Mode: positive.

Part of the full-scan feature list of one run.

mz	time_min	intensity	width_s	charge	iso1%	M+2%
443.427	2.78	1.3e4	2	-	-	-
443.830	2.78	1.0e4	2	-	-	-
911.947	2.78	7.4e3	2	2	92	-
369.691	2.78	5.0e3	1	3	91	-
492.447	2.78	4.4e3	2	-	-	-
492.848	2.78	3.8e3	2	-	-	-
443.626	2.79	1.5e4	2	-	-	-
441.785	2.79	8.3e3	2	2	48	-
554.277	2.79	8.1e3	2	-	-	-
369.858	2.79	6.8e3	2	-	-	-
554.031	2.79	6.5e3	2	2	81	-
882.564	2.79	5.5e3	2	1	52	-
444.029	2.79	5.3e3	2	-	-	-
608.304	2.79	3.7e3	3	3	78	-
257.975	2.79	5.1e3	8	-	-	-
245.135	2.80	4.8e3	2	-	-	-
328.223	2.80	4.7e3	2	-	-	-
218.977	2.80	4.0e3	3	-	-	-
555.363	2.80	4.7e3	2	-	-	-
640.338	2.81	8.9e3	2	-	-	-
640.137	2.81	8.4e3	2	-	-	-
409.198	2.81	6.8e3	2	3	59	-
533.621	2.81	5.8e3	2	3	63	-
639.937	2.81	5.3e3	2	-	-	-
640.543	2.81	5.1e3	2	-	-	-
533.782	2.81	4.5e3	2	-	-	-
606.111	2.81	3.6e3	2	-	-	-
578.308	2.82	8.2e3	2	3	102	-
433.980	2.82	4.3e3	2	2	76	-
236.073	2.82	3.8e3	4	-	-	-
557.300	2.82	3.8e3	3	3	100	-
273.951	2.82	5.5e3	3	-	-	-
434.230	2.83	4.4e3	3	-	-	-
481.261	2.83	1.8e4	2	1	21	-
476.306	2.84	2.6e4	2	-	-	-
459.277	2.84	4.4e3	2	-	-	-
307.483	2.85	1.8e4	3	2	26	-
431.996	2.85	8.2e3	2	1	20	-
308.481	2.85	4.4e3	3	-	-	-
597.988	2.85	4.1e3	3	-	-	-
451.991	2.85	3.8e3	2	-	-	-
451.739	2.85	3.6e3	2	-	-	-
532.883	2.85	5.3e3	2	-	-	-
533.279	2.86	7.7e3	2	-	-	-
533.079	2.86	7.5e3	2	-	-	-
666.098	2.86	6.6e3	2	-	-	-
666.343	2.86	6.5e3	2	-	-	-
538.531	2.86	3.7e3	2	2	33	-
578.252	2.86	1.7e4	2	3	92	-
847.899	2.86	1.4e4	2	2	86	-
434.442	2.86	1.2e4	2	-	-	-
443.428	2.86	4.6e3	2	-	-	-
665.845	2.86	4.1e3	3	-	-	-
455.698	2.86	3.8e3	3	-	-	-
433.945	2.87	2.2e4	2	-	-	-
434.194	2.87	2.2e4	2	-	-	-
594.615	2.87	1.8e4	2	3	98	-
626.004	2.87	8.9e3	2	-	-	-
626.328	2.87	5.1e3	2	-	-	-
434.691	2.87	5.0e3	2	-	-	-
454.237	2.87	4.7e3	2	3	77	-
590.899	2.87	4.6e3	2	3	85	-
443.677	2.87	4.0e3	2	-	-	-
455.951	2.87	3.8e3	2	-	-	-
469.751	2.87	2.3e4	2	-	-	-
469.501	2.87	2.2e4	2	2	52	-
625.661	2.87	9.5e3	2	-	-	-
470.251	2.87	5.5e3	2	-	-	-
402.940	2.87	5.0e3	2	-	-	-
416.226	2.87	4.4e3	3	-	-	-
523.933	2.88	2.8e4	2	3	87	-
520.805	2.88	9.4e3	2	2	53	-
393.954	2.88	7.8e3	3	-	-	-
402.688	2.88	5.2e3	2	2	63	-
475.246	2.88	4.6e3	1	-	-	-
785.393	2.88	4.3e3	2	2	91	-
536.580	2.88	4.1e3	2	3	95	-
520.799	2.89	7.6e3	2	2	66	-
236.999	2.89	5.3e3	17	-	-	-
502.515	2.90	6.3e3	2	-	-	-
502.265	2.90	4.7e3	2	2	75	-
588.956	2.90	4.4e3	2	3	111	-
598.578	2.90	4.8e3	3	-	-	-
218.977	2.90	4.3e3	6	-	-	-
525.287	2.91	1.2e4	2	-	-	-
407.455	2.91	6.8e3	2	2	46	-
407.709	2.91	6.3e3	2	-	-	-
520.330	2.91	1.7e4	2	-	-	-
572.814	2.93	5.7e3	2	-	-	-
304.212	2.93	5.1e3	2	-	-	-
533.288	2.93	4.0e3	2	-	-	-
604.316	2.93	3.7e3	2	-	-	-
634.072	2.94	2.1e4	2	2	41	-
507.459	2.94	1.1e4	2	-	-	-
532.618	2.94	9.7e3	3	-	-	-
507.258	2.94	8.9e3	2	-	-	-
165.046	2.94	6.7e3	245	-	-	-
506.760	2.94	6.7e3	2	-	-	-
506.509	2.94	5.8e3	2	2	74	-
643.556	2.94	4.8e3	2	-	-	-
